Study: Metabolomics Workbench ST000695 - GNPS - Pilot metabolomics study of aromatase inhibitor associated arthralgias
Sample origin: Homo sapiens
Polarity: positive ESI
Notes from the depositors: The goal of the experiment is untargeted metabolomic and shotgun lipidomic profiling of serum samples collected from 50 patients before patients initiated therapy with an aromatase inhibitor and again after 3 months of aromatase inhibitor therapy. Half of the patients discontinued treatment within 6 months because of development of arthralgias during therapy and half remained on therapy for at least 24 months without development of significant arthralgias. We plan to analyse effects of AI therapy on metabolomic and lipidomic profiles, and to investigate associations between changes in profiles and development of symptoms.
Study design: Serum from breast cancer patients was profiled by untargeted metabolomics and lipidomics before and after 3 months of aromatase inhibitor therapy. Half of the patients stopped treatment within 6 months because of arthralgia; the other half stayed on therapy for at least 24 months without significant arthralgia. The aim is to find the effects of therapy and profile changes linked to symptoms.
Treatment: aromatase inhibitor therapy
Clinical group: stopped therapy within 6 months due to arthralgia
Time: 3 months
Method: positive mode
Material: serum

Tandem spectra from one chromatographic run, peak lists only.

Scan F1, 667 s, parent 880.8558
579.5334; 1.000 / 607.5649; 0.569 / 593.5474; 0.075 / 551.5019; 0.031

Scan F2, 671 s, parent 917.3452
917.3422; 1.000 / 612.8821; 0.513 / 613.8892; 0.281 / 611.8754; 0.034 / 614.8911; 0.023

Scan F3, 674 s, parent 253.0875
195.0366; 1.000 / 116.9684; 0.634 / 59.0636; 0.356 / 134.9790; 0.066 / 152.9895; 0.027

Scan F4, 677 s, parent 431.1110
237.0826; 1.000 / 195.0355; 0.620 / 116.9681; 0.125 / 431.1099; 0.090 / 134.9787; 0.021

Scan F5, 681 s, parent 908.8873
607.5654; 1.000 / 635.5958; 0.273 / 579.5324; 0.097 / 551.5071; 0.081 / 59.0628; 0.054 / 663.6255; 0.045 / 649.6116; 0.033 / 523.4706; 0.031

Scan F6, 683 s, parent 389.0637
195.0366; 1.000 / 116.9682; 0.250 / 371.0557; 0.191 / 389.0669; 0.064 / 134.9791; 0.036

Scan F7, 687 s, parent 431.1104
237.0835; 1.000 / 195.0365; 0.632 / 116.9681; 0.132 / 431.1114; 0.077 / 134.9791; 0.037

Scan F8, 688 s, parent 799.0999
411.0466; 1.000 / 217.0181; 0.513 / 605.0737; 0.397 / 799.1007; 0.198 / 525.4760; 0.141 / 524.4761; 0.087 / 393.0395; 0.054 / 523.4675; 0.049 / 587.0711; 0.042 / 552.5045; 0.039

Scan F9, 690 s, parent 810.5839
810.5960; 1.000 / 537.4885; 0.138 / 184.0739; 0.123 / 551.4990; 0.075 / 523.4665; 0.026 / 751.5328; 0.018 / 565.5091; 0.017 / 565.5305; 0.016 / 751.5801; 0.015 / 627.5199; 0.010

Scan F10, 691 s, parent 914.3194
914.3274; 1.000 / 610.8696; 0.312 / 609.8649; 0.255 / 611.8771; 0.224 / 612.8844; 0.089 / 613.8844; 0.056 / 614.8954; 0.012 / 608.8483; 0.007 / 608.8588; 0.007

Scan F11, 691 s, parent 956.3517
956.3634; 1.000 / 871.7781; 0.125 / 59.0637; 0.050 / 762.5880; 0.028 / 762.6232; 0.025 / 953.2893; 0.019

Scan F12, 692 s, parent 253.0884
195.0363; 1.000 / 116.9682; 0.648 / 59.0634; 0.409 / 253.0896; 0.109 / 134.9787; 0.051 / 152.9890; 0.025 / 88.9371; 0.025 / 114.9525; 0.021

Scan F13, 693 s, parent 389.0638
195.0360; 1.000 / 116.9680; 0.243 / 371.0520; 0.199 / 389.0651; 0.071 / 134.9790; 0.036

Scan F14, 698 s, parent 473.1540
237.0823; 1.000 / 195.0356; 0.900 / 279.0934; 0.272 / 116.9677; 0.149 / 473.1587; 0.127 / 59.0622; 0.034 / 134.9796; 0.021

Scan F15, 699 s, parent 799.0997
411.0466; 1.000 / 217.0170; 0.607 / 605.0747; 0.390 / 799.1001; 0.220 / 587.0570; 0.067 / 525.4703; 0.039 / 524.4811; 0.036 / 523.4734; 0.030 / 552.5018; 0.026

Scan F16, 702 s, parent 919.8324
919.8398; 1.000 / 614.8935; 0.877 / 613.8901; 0.469 / 615.8954; 0.065 / 59.0626; 0.056 / 612.8942; 0.021

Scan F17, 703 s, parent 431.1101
237.0829; 1.000 / 195.0358; 0.594 / 116.9679; 0.128 / 431.1067; 0.098 / 134.9778; 0.024

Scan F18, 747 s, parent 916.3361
916.3383; 1.000 / 611.8768; 0.397 / 612.8840; 0.378 / 613.8915; 0.130 / 610.8649; 0.030 / 614.8931; 0.010

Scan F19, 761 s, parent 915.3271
915.3300; 1.000 / 610.8723; 0.312 / 611.8771; 0.293 / 612.8870; 0.166 / 613.8857; 0.064 / 609.8615; 0.040 / 829.7473; 0.008 / 830.1295; 0.008

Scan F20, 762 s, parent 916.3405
916.3370; 1.000 / 611.8787; 0.379 / 612.8848; 0.366 / 613.8884; 0.126 / 610.8642; 0.030 / 614.8904; 0.013

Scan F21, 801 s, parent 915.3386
915.3278; 1.000 / 611.8757; 0.380 / 610.8710; 0.344 / 612.8813; 0.177 / 613.8877; 0.071 / 609.8722; 0.030 / 614.8917; 0.025 / 613.9183; 0.012 / 852.1407; 0.012 / 609.8561; 0.009

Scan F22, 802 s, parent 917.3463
917.3445; 1.000 / 612.8837; 0.542 / 613.8911; 0.296 / 611.8803; 0.054 / 614.8849; 0.020 / 914.4354; 0.011

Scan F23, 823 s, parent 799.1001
411.0463; 1.000 / 217.0175; 0.527 / 605.0741; 0.343 / 799.1032; 0.183 / 587.0547; 0.059 / 393.0383; 0.033

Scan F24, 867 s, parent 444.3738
444.3748; 1.000 / 427.3068; 0.502 / 59.0625; 0.442 / 427.3759; 0.331 / 250.1787; 0.197 / 185.1166; 0.129 / 315.1832; 0.105 / 347.3180; 0.088 / 250.1492; 0.056 / 217.0179; 0.052

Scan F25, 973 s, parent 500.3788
500.3764; 1.000 / 483.3529; 0.643 / 374.9665; 0.067 / 59.0521; 0.053 / 117.0933; 0.019
